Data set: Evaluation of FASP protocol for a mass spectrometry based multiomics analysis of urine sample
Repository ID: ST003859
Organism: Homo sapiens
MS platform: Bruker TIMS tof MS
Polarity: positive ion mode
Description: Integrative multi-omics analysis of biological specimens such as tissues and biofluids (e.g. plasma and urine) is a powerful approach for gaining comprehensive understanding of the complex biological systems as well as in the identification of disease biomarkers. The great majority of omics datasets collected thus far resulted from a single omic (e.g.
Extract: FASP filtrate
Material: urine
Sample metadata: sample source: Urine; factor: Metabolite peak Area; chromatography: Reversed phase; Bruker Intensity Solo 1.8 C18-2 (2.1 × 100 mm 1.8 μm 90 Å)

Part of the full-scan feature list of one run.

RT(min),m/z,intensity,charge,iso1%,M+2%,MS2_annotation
9.40,464.185,3.4e4,1,28,7,C23H30NO9+
9.40,288.156,2.5e4,1,20,2,
9.45,429.221,1.8e4,-,-,-,
9.46,316.244,8.6e4,1,20,3,C17H34NO4+
9.55,285.177,3.2e4,1,16,-,
9.58,478.201,2.6e4,1,28,-,C24H32NO9+
9.61,287.197,2.9e4,1,22,-,
9.64,328.244,1.5e5,1,24,3,
9.65,476.185,1.1e4,-,-,-,
9.69,316.244,1.1e4,1,30,7,CAR 10:0; C17H33NO4 [M+H]+
9.73,361.196,1.1e4,1,24,-,
9.73,509.268,1.0e4,-,-,-,
9.79,328.244,2.5e4,1,21,-,
9.79,330.259,1.4e4,-,-,-,
9.80,553.287,2.3e4,1,33,8,
9.80,479.204,9.8e3,-,-,-,
9.87,201.052,6.8e4,1,12,-,
9.87,290.099,4.8e4,1,17,3,C15H16NO5+
9.88,478.201,3.6e4,-,-,-,
9.88,465.242,1.9e4,1,29,-,
9.94,235.166,9.8e3,1,18,-,
9.94,330.260,3.0e4,1,19,4,
9.94,353.097,1.2e4,1,34,-,
10.00,307.197,8.6e4,1,22,3,
10.01,182.115,1.0e4,-,-,-,
10.03,451.188,1.0e4,1,27,-,
10.04,291.116,1.1e4,1,19,13,
10.05,329.179,3.2e4,1,21,5,
10.06,635.369,2.5e4,1,41,9,
10.06,482.232,1.4e4,-,-,-,
10.11,274.270,7.2e5,1,21,3,
10.11,274.738,1.3e4,-,-,-,
10.12,403.188,1.0e4,-,-,-,
10.16,230.245,2.7e5,1,20,2,
10.16,318.296,2.0e4,1,21,-,
10.19,342.259,2.3e4,1,28,-,C19H36NO4+
10.21,555.302,7.9e4,1,33,8,
10.27,290.265,2.6e5,1,22,3,C16H36NO3+
10.29,355.168,5.6e4,1,16,3,C16H28NaO7+
10.29,244.260,2.8e4,1,17,2,
10.29,687.347,1.1e4,1,37,11,
10.32,272.255,2.4e4,1,19,-,
10.32,254.245,1.1e4,1,18,-,
10.39,237.145,2.1e4,1,17,-,
10.39,453.167,9.8e3,1,26,8,
10.45,302.265,1.2e5,1,21,3,
10.52,257.223,3.6e4,-,-,-,
10.52,535.281,1.1e4,-,-,-,
10.65,167.991,1.8e4,1,12,12,C7H6NS2+
10.72,212.017,5.6e4,-,-,-,
10.73,194.007,1.3e4,1,11,11,
10.75,209.114,6.9e4,1,17,2,
10.76,467.146,4.3e4,1,21,5,
10.76,251.124,3.4e4,1,16,-,
10.76,269.135,2.3e4,1,15,-,
10.83,255.207,5.6e4,1,22,3,
10.83,273.218,4.4e4,1,25,3,
10.83,489.239,3.7e4,1,28,5,
10.83,484.284,2.5e4,1,35,7,
10.83,291.228,1.9e4,1,20,3,C19H31O2+
10.84,527.289,2.7e4,1,28,7,
10.85,431.237,7.1e4,1,30,5,C25H35O6+
10.85,449.247,1.4e4,1,28,-,
10.97,955.490,1.0e4,-,-,-,C50H76NaO16+
10.98,739.468,1.0e4,1,50,19,
10.99,427.154,9.9e3,1,30,8,
11.44,448.299,5.9e4,1,30,5,
11.44,288.249,2.4e4,1,20,-,C16H34NO3+
11.44,470.281,1.1e4,1,31,7,
11.51,250.174,1.2e4,1,17,3,
11.98,422.249,1.5e4,1,24,11,
12.27,409.156,3.4e4,1,26,5,
12.27,425.130,1.8e4,1,25,10,
12.27,387.175,1.0e4,1,30,-,
12.58,209.114,1.3e4,1,17,-,
13.11,354.096,1.9e4,1,19,-,C16H20NO6S+
14.43,354.096,1.5e4,-,-,-,C16H20NO6S+
15.31,299.158,1.8e4,1,23,3,
15.94,813.673,1.5e4,-,-,-,SM 42:2;O2; C47H93N2O6P [M+H]+
15.99,301.137,2.2e4,1,17,3,
16.08,787.658,9.8e3,-,-,-,
16.54,759.562,2.5e4,-,-,-,
16.74,758.559,5.1e4,-,-,-,
16.88,787.593,1.5e4,-,-,-,
16.91,786.589,3.0e4,-,-,-,
16.98,784.574,3.4e4,-,-,-,
17.00,760.573,2.8e4,-,-,-,
17.05,761.577,1.3e4,-,-,-,
17.16,785.577,1.7e4,-,-,-,
17.23,385.287,1.1e4,1,27,-,
17.43,782.555,2.3e4,1,48,-,
17.44,780.541,3.0e4,-,-,-,C42H80NNaO8P+
17.45,807.560,1.6e4,-,-,-,
17.47,781.544,1.5e4,-,-,-,
17.49,806.556,2.7e4,-,-,-,
17.63,487.354,1.3e4,-,-,-,
17.64,443.328,1.6e4,-,-,-,
17.68,399.303,1.8e4,1,28,5,
17.72,808.570,2.5e4,1,45,-,
17.72,355.277,1.5e4,1,21,-,
18.20,559.124,1.7e4,1,50,37,
18.36,457.344,1.2e4,-,-,-,
18.40,413.318,1.5e4,-,-,-,
18.43,369.292,1.0e4,-,-,-,
18.57,442.401,2.9e4,1,36,-,C30H52NO+
18.76,523.317,1.7e4,1,35,10,
18.79,415.183,1.2e4,1,19,13,
18.81,338.337,1.0e4,1,28,-,
18.82,406.323,3.8e4,1,25,5,C23H45NNaO3+
19.04,633.141,1.6e4,1,53,42,
19.16,471.099,1.5e4,1,23,-,
19.97,413.260,5.0e4,1,29,5,
20.04,707.158,1.9e4,1,67,52,
20.06,393.292,1.2e4,1,25,5,
20.36,685.426,9.9e3,1,47,-,
20.49,375.245,2.4e4,-,-,-,
20.50,419.271,1.6e4,-,-,-,
20.76,704.557,1.6e4,-,-,-,
20.77,464.383,6.4e4,-,-,-,
20.80,465.386,2.1e4,-,-,-,
20.82,338.337,3.6e4,-,-,-,C22H44NO+
20.83,360.319,1.3e4,1,24,-,
20.88,703.553,3.3e4,-,-,-,
20.91,702.541,1.0e4,-,-,-,
20.93,687.555,1.1e4,-,-,-,
21.00,685.543,4.8e4,-,-,-,
21.00,701.537,2.3e4,-,-,-,
21.04,686.547,2.5e4,-,-,-,
21.09,226.948,1.6e5,-,-,-,
21.09,430.908,7.5e4,-,-,-,
21.09,362.921,7.3e4,-,-,-,
21.09,702.853,4.4e4,-,-,-,
21.09,566.881,4.1e4,-,-,-,
21.09,242.922,3.6e4,-,-,-,
21.09,498.894,3.5e4,-,-,-,
21.09,634.867,3.5e4,-,-,-,
21.09,90.975,2.8e4,-,-,-,
21.09,158.962,2.5e4,-,-,-,
21.09,294.935,1.2e4,-,-,-,
21.10,808.570,1.2e4,1,46,-,C44H84NNaO8P+
21.10,806.555,1.2e4,1,54,-,
21.10,782.556,1.1e4,1,40,-,
21.12,784.573,1.4e4,1,51,-,
21.12,786.589,1.3e4,1,51,19,
21.12,760.573,1.0e4,1,45,14,
